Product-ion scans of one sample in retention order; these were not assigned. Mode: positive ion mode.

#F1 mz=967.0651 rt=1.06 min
- over 50%: 922.0076
- 5 to 20%: 283.1404, 326.1924, 397.2179, 448.1069, 461.8827, 476.1099, 689.0524, 711.1157, 923.0206

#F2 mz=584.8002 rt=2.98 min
- over 50%: 110.0766, 136.0813, 187.1096, 193.0860, 199.1868, 259.0927, 374.1485, 413.2120, 475.2710, 481.2368

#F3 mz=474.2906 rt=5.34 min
- over 50%: 431.2732
- 20 to 50%: 432.2791, 474.2898
- 5 to 20%: 151.1718, 238.2340, 261.1443, 430.2325, 433.2837, 437.7859, 446.8032

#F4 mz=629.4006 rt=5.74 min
- over 50%: 629.4010
- 5 to 20%: 132.0859, 140.0729, 142.9577, 172.0848, 187.1435, 385.1833, 407.6574, 541.4352, 554.3093

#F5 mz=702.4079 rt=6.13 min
- over 50%: 333.1790
- 20 to 50%: 699.3545
- 5 to 20%: 116.0769, 186.0982, 191.1183, 287.1748, 307.1844, 334.1876, 437.2082, 604.3082

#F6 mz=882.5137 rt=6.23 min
- over 50%: 468.3067
- 20 to 50%: 469.3082
- 5 to 20%: 104.1144, 184.0792, 437.1923, 438.1990, 470.3176, 490.2919, 491.2888
- up to 5%: 176.1238

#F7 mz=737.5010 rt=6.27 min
- over 50%: 737.5005
- 20 to 50%: 437.1990
- 5 to 20%: 184.0726, 202.0815, 243.1372, 326.2353, 558.2872, 564.3151, 665.2870, 694.9609

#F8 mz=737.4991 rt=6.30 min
- over 50%: 737.4984
- 5 to 20%: 101.0790, 178.0865, 184.0743, 224.0173, 251.1366, 294.1356, 438.1999, 547.0834, 733.3701

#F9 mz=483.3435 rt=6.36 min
- over 50%: 483.3441
- 20 to 50%: 299.2609
- 5 to 20%: 110.0774, 130.0545, 147.0795, 173.0233, 184.0736, 199.1311, 209.1012, 315.2532

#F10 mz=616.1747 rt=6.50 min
- over 50%: 616.1744
- 20 to 50%: 557.1590, 558.1672, 614.1862
- 5 to 20%: 104.1150, 123.0601, 155.0159, 297.2498, 353.1211, 441.6962

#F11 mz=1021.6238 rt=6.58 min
- over 50%: 184.0762, 520.3380, 544.3409
- 20 to 50%: 521.3437, 542.3155, 543.3225, 545.3466, 566.3220
- 5 to 20%: 500.2712, 548.2789

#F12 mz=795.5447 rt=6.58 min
- over 50%: 795.5411
- 20 to 50%: 184.0757, 235.1787, 500.2823, 507.2476, 537.3961, 551.7986
- 5 to 20%: 217.0832, 402.6916, 421.2826

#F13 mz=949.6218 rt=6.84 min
- over 50%: 496.3382
- 20 to 50%: 497.3405
- 5 to 20%: 104.1156, 184.0754, 498.3386
- up to 5%: 518.3210

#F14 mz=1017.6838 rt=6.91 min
- over 50%: 496.3356, 497.3410, 518.3174
- 20 to 50%: 104.1138, 184.0767, 519.3246, 522.3576, 544.2183, 544.3511, 1017.6939

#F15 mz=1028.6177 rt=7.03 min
- over 50%: 544.3370, 545.3365
- 20 to 50%: 522.3532
- 5 to 20%: 104.1152, 105.1173, 256.9379, 480.3418, 485.2629, 486.2749, 502.3268

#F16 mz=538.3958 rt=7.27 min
- over 50%: 184.0778
- 20 to 50%: 104.1142, 538.3952
- 5 to 20%: 83.0953, 174.0905, 185.0853, 242.2867, 365.2207, 369.2079, 536.3682

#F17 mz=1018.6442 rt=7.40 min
- over 50%: 526.3110
- 20 to 50%: 341.3039, 342.3076, 421.2704
- 5 to 20%: 242.0442, 446.7147, 508.2951, 509.3147, 511.2521, 527.3115

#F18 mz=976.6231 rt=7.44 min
- over 50%: 482.3244
- 20 to 50%: 341.3044, 483.3239
- 5 to 20%: 216.0683, 298.6840, 342.3064, 421.2649, 464.3169, 464.3681, 484.3280

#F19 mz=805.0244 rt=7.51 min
- over 50%: 546.3483
- 20 to 50%: 547.3536
- 5 to 20%: 87.0548, 104.1130, 105.1191, 487.2742, 488.3797, 524.3651, 543.3496, 547.4644

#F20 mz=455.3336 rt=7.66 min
- over 50%: 455.3347
- 20 to 50%: 115.0423
- 5 to 20%: 111.0534, 142.9529, 147.0842, 155.0405, 215.1138, 224.1542, 268.1584, 363.2804

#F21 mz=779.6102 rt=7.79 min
- over 50%: 321.2412
- 20 to 50%: 322.2426, 323.2543
- 5 to 20%: 142.9529, 319.2206, 345.1463, 385.1871, 509.0028, 537.3973, 777.5346

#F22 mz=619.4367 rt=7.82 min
- over 50%: 619.4380
- 5 to 20%: 184.0726, 213.1621, 293.2637, 321.2382, 322.2348, 381.8939, 501.0961, 501.3765, 560.3774

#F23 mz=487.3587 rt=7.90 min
- over 50%: 487.3594
- 5 to 20%: 119.0948, 158.0722, 164.1549, 164.9300, 215.1750, 256.1861, 349.2279, 412.1849, 443.2595

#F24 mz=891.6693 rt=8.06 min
- over 50%: 537.3917, 538.3945
- 5 to 20%: 298.1756, 311.8915, 377.2922, 379.2126, 401.2633, 488.3318, 509.2721, 539.3922

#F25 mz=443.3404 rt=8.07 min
- over 50%: 119.1008, 124.1294, 129.1057, 171.1160, 172.9959, 187.1504, 189.1652, 204.1125, 245.1995, 259.2079

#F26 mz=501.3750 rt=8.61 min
- over 50%: 501.3739
- 5 to 20%: 89.0787, 109.1058, 121.1142, 155.0926, 218.1420, 328.7897, 370.2948, 421.1852, 428.1942

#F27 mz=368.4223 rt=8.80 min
- over 50%: 324.3263, 368.4253
- 5 to 20%: 93.0923, 100.0605, 107.0950, 169.1096, 184.1724, 206.0284, 211.1470, 325.3318

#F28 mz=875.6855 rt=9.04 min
- over 50%: 449.3380, 467.3471
- 20 to 50%: 450.3393, 468.3486
- 5 to 20%: 449.3981, 449.4114, 451.3468, 469.3472, 499.2606, 576.4281

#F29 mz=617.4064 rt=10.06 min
- over 50%: 617.4036
- 20 to 50%: 107.9770, 615.4417, 615.5295, 615.5761
- 5 to 20%: 86.9547, 181.0830, 191.0904, 206.1393, 215.9890

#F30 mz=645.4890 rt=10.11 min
- over 50%: 645.4902
- 5 to 20%: 133.0929, 162.9068, 206.1110, 316.8715, 419.2654, 436.9833, 437.1911, 477.1033, 643.1873

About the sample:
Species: Mus musculus
Instrument: maXis
Preparation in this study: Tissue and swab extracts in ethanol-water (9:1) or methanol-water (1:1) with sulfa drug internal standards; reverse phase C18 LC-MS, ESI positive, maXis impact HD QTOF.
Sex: female
Genotype: specific pathogen free
Health: healthy
Method: extraction methanol-water (1:1); C18 positive ESI
Extract: methanol-water (1:1)
Study: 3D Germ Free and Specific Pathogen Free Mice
